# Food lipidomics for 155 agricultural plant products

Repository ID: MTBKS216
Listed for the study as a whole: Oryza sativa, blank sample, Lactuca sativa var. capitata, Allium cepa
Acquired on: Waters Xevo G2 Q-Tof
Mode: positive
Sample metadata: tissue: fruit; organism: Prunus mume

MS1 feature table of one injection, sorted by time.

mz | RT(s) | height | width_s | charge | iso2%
756.551 | 503 | 5.3e2 | 27 | - | -
704.642 | 505 | 1.3e3 | 14 | - | -
704.609 | 505 | 1.0e3 | 14 | - | -
545.510 | 505 | 6.5e2 | 7 | - | -
837.742 | 505 | 3.6e2 | 9 | - | -
279.161 | 506 | 3.7e2 | 11 | - | -
688.472 | 506 | 3.5e2 | 9 | - | -
931.788 | 506 | 3.3e2 | 5 | - | -
978.869 | 508 | 1.1e3 | 7 | - | -
878.799 | 508 | 8.4e2 | 15 | - | -
850.661 | 508 | 4.5e2 | 6 | - | -
967.839 | 508 | 3.9e2 | 7 | - | -
171.152 | 508 | 3.7e2 | 13 | - | -
631.510 | 509 | 1.0e3 | 11 | 1 | -
948.803 | 509 | 7.0e2 | 4 | - | -
950.838 | 509 | 5.3e2 | 7 | - | -
712.480 | 509 | 3.6e2 | 14 | - | -
869.700 | 510 | 1.4e3 | 5 | 1 | -
936.815 | 510 | 5.6e2 | 6 | - | -
1142.372 | 510 | 4.5e2 | 4 | - | -
631.500 | 510 | 3.8e2 | 13 | - | -
125.108 | 511 | 3.3e2 | 21 | - | -
836.780 | 512 | 1.3e3 | 6 | - | -
149.024 | 512 | 1.1e3 | 29 | - | -
1096.005 | 512 | 5.1e2 | 6 | - | -
991.861 | 512 | 4.1e2 | 8 | - | -
756.684 | 513 | 8.3e2 | 10 | - | -
945.838 | 513 | 4.5e2 | 6 | - | -
838.761 | 513 | 4.5e2 | 13 | - | -
128.109 | 513 | 3.5e2 | 13 | - | -
740.701 | 516 | 1.0e3 | 11 | - | -
903.821 | 516 | 7.5e2 | 13 | - | -
731.648 | 516 | 6.3e2 | 9 | - | -
736.686 | 516 | 5.0e2 | 12 | - | -
758.573 | 516 | 3.9e2 | 21 | - | -
271.243 | 518 | 7.8e2 | 21 | - | -
877.766 | 518 | 7.2e2 | 17 | - | -
297.261 | 518 | 7.1e2 | 24 | - | -
835.706 | 518 | 6.4e2 | 12 | - | -
994.848 | 518 | 3.3e2 | 9 | - | -
189.166 | 520 | 1.4e3 | 12 | - | -
836.765 | 520 | 1.2e3 | 12 | 1 | -
149.135 | 520 | 1.2e3 | 10 | - | -
917.813 | 520 | 1.1e3 | 12 | - | -
942.820 | 520 | 1.0e3 | 9 | - | -
903.795 | 520 | 9.0e2 | 18 | - | -
834.665 | 520 | 6.9e2 | 12 | - | -
313.283 | 520 | 6.6e2 | 23 | - | -
123.119 | 520 | 5.9e2 | 18 | - | -
220.213 | 520 | 5.3e2 | 8 | - | -
286.261 | 520 | 5.2e2 | 22 | - | -
682.635 | 520 | 4.9e2 | 14 | - | -
842.760 | 522 | 1.1e3 | 10 | - | -
135.117 | 522 | 1.1e3 | 12 | - | -
756.553 | 522 | 5.8e2 | 17 | - | -
1094.988 | 522 | 5.5e2 | 12 | - | -
833.655 | 522 | 4.6e2 | 14 | - | -
427.384 | 522 | 4.4e2 | 20 | - | -
714.501 | 522 | 3.9e2 | 30 | - | -
149.932 | 524 | 1.3e3 | 33 | - | -
188.958 | 524 | 1.1e3 | 35 | - | -
952.816 | 524 | 9.3e2 | 6 | - | -
215.015 | 524 | 7.4e2 | 17 | - | -
279.161 | 524 | 4.5e2 | 19 | - | -
688.496 | 526 | 9.6e2 | 19 | - | -
904.811 | 526 | 6.3e2 | 10 | - | -
954.857 | 528 | 1.1e3 | 8 | - | -
1365.203 | 528 | 1.1e3 | 12 | - | -
327.311 | 528 | 8.7e2 | 12 | - | -
830.753 | 528 | 6.2e2 | 14 | - | -
129.104 | 528 | 4.2e2 | 36 | - | -
952.854 | 528 | 3.9e2 | 12 | - | -
966.850 | 530 | 1.2e3 | 11 | - | -
311.272 | 530 | 1.1e3 | 14 | - | -
170.131 | 530 | 1.1e3 | 52 | - | -
716.525 | 530 | 3.3e2 | 19 | - | -
245.229 | 532 | 1.0e3 | 21 | - | -
816.737 | 532 | 1.0e3 | 9 | - | -
425.410 | 532 | 9.2e2 | 10 | - | -
1379.243 | 532 | 8.6e2 | 12 | - | -
880.812 | 532 | 7.8e2 | 12 | - | -
739.711 | 532 | 4.4e2 | 16 | - | -
171.145 | 532 | 3.3e2 | 11 | - | -
693.450 | 534 | 5.3e2 | 11 | - | -
229.195 | 534 | 4.6e2 | 24 | - | -
782.478 | 534 | 3.8e2 | 14 | - | -
918.840 | 537 | 1.1e3 | 8 | - | -
243.211 | 537 | 8.0e2 | 9 | - | -
905.835 | 537 | 5.5e2 | 11 | - | -
427.369 | 537 | 4.7e2 | 10 | - | -
111.091 | 537 | 4.5e2 | 23 | - | -
244.213 | 537 | 3.8e2 | 7 | - | -
427.380 | 538 | 7.7e2 | 12 | - | -
918.809 | 538 | 6.1e2 | 12 | - | -
952.835 | 540 | 1.2e3 | 10 | - | -
327.306 | 540 | 6.0e2 | 12 | - | -
149.028 | 540 | 4.6e2 | 9 | - | -
738.703 | 541 | 1.2e3 | 16 | 1 | -
839.777 | 541 | 1.0e3 | 9 | - | -
712.613 | 541 | 8.4e2 | 11 | - | -
